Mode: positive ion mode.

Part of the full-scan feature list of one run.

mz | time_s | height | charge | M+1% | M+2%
155.006 | 4 | 3.1e1 | - | - | -
118.946 | 6 | 9.1e0 | - | - | -
113.969 | 7 | 5.0e1 | - | - | -
185.991 | 8 | 1.5e1 | - | - | -
135.948 | 9 | 1.3e1 | - | - | -
186.967 | 10 | 2.0e1 | - | - | -
201.011 | 10 | 1.4e1 | - | - | -
130.973 | 10 | 2.4e1 | - | - | -
139.966 | 10 | 1.4e1 | - | - | -
143.968 | 12 | 1.9e1 | - | - | -
143.964 | 16 | 2.5e1 | - | - | -
118.948 | 16 | 1.0e1 | - | - | -
185.994 | 17 | 1.6e1 | - | - | -
130.970 | 18 | 2.6e1 | - | - | -
139.969 | 19 | 1.4e1 | - | - | -
155.008 | 20 | 2.2e1 | - | - | -
117.938 | 20 | 1.5e1 | - | - | -
155.005 | 23 | 2.7e1 | - | - | -
201.017 | 26 | 1.3e1 | - | - | -
128.955 | 27 | 2.3e1 | - | - | -
155.005 | 28 | 2.1e1 | - | - | -
143.968 | 29 | 2.1e1 | - | - | -
158.966 | 30 | 4.1e1 | - | - | -
128.960 | 30 | 2.0e1 | - | - | -
130.972 | 30 | 2.0e1 | 1 | 15 | -
135.949 | 31 | 1.6e1 | - | - | -
118.949 | 32 | 1.3e1 | - | - | -
145.937 | 32 | 1.4e1 | - | - | -
135.951 | 37 | 1.2e1 | - | - | -
128.956 | 37 | 1.9e1 | - | - | -
113.970 | 40 | 4.4e1 | - | - | -
117.939 | 40 | 1.8e1 | - | - | -
102.091 | 41 | 1.1e1 | - | - | -
146.169 | 41 | 5.0e1 | - | - | -
116.991 | 42 | 2.9e1 | - | - | -
110.268 | 43 | 5.8e1 | - | - | -
701.813 | 43 | 5.0e1 | - | - | -
703.799 | 43 | 5.0e1 | - | - | -
171.075 | 43 | 4.7e1 | - | - | -
675.839 | 43 | 4.6e1 | - | - | -
300.912 | 43 | 4.5e1 | - | - | -
481.866 | 43 | 4.4e1 | - | - | -
784.841 | 43 | 4.3e1 | - | - | -
152.042 | 43 | 4.1e1 | - | - | -
758.825 | 43 | 3.9e1 | - | - | -
110.313 | 43 | 2.9e1 | - | - | -
133.003 | 43 | 2.5e1 | - | - | -
984.809 | 43 | 2.4e1 | - | - | -
151.956 | 43 | 2.2e1 | - | - | -
941.807 | 43 | 1.8e1 | - | - | -
424.886 | 43 | 1.6e1 | - | - | -
702.797 | 43 | 5.5e1 | - | - | -
100.029 | 43 | 5.5e1 | - | - | -
451.906 | 43 | 4.8e1 | - | - | -
866.844 | 43 | 3.8e1 | - | - | -
752.864 | 43 | 3.4e1 | - | - | -
787.822 | 43 | 3.2e1 | - | - | -
297.950 | 43 | 2.7e1 | - | - | -
330.867 | 43 | 2.5e1 | - | - | -
843.839 | 43 | 2.2e1 | - | - | -
754.872 | 44 | 5.4e1 | - | - | -
416.886 | 44 | 4.9e1 | - | - | -
529.888 | 44 | 4.7e1 | - | - | -
785.836 | 44 | 4.7e1 | - | - | -
582.900 | 44 | 4.5e1 | - | - | -
105.008 | 44 | 4.3e1 | - | - | -
442.885 | 44 | 4.3e1 | - | - | -
215.921 | 44 | 4.1e1 | - | - | -
115.994 | 44 | 2.9e1 | - | - | -
127.030 | 44 | 6.0e1 | - | - | -
674.836 | 44 | 5.4e1 | - | - | -
244.878 | 44 | 3.8e1 | - | - | -
922.522 | 47 | 6.0e1 | - | - | -
982.466 | 48 | 5.7e1 | - | - | -
304.160 | 50 | 4.0e1 | - | - | -
472.876 | 51 | 3.3e1 | - | - | -
120.072 | 51 | 6.1e1 | - | - | -
177.069 | 52 | 4.8e1 | - | - | -
203.060 | 52 | 4.5e1 | - | - | -
513.137 | 54 | 3.9e1 | - | - | -
112.055 | 55 | 6.1e1 | - | - | -
364.084 | 55 | 5.2e1 | - | - | -
187.112 | 55 | 4.6e1 | - | - | -
189.048 | 55 | 3.6e1 | - | - | -
679.219 | 56 | 4.3e1 | - | - | -
451.061 | 56 | 3.3e1 | - | - | -
157.019 | 56 | 2.7e1 | - | - | -
613.167 | 56 | 4.9e1 | - | - | -
739.161 | 56 | 4.2e1 | - | - | -
448.181 | 56 | 3.3e1 | - | - | -
115.046 | 56 | 3.3e1 | - | - | -
784.240 | 56 | 2.6e1 | - | - | -
175.120 | 56 | 2.6e1 | - | - | -
525.676 | 57 | 5.1e1 | - | - | -
396.051 | 57 | 4.0e1 | - | - | -
354.114 | 57 | 3.8e1 | - | - | -
275.999 | 57 | 2.2e1 | - | - | -
777.138 | 57 | 2.3e1 | - | - | -
1239.198 | 58 | 5.0e1 | - | - | -
499.131 | 58 | 3.9e1 | - | - | -
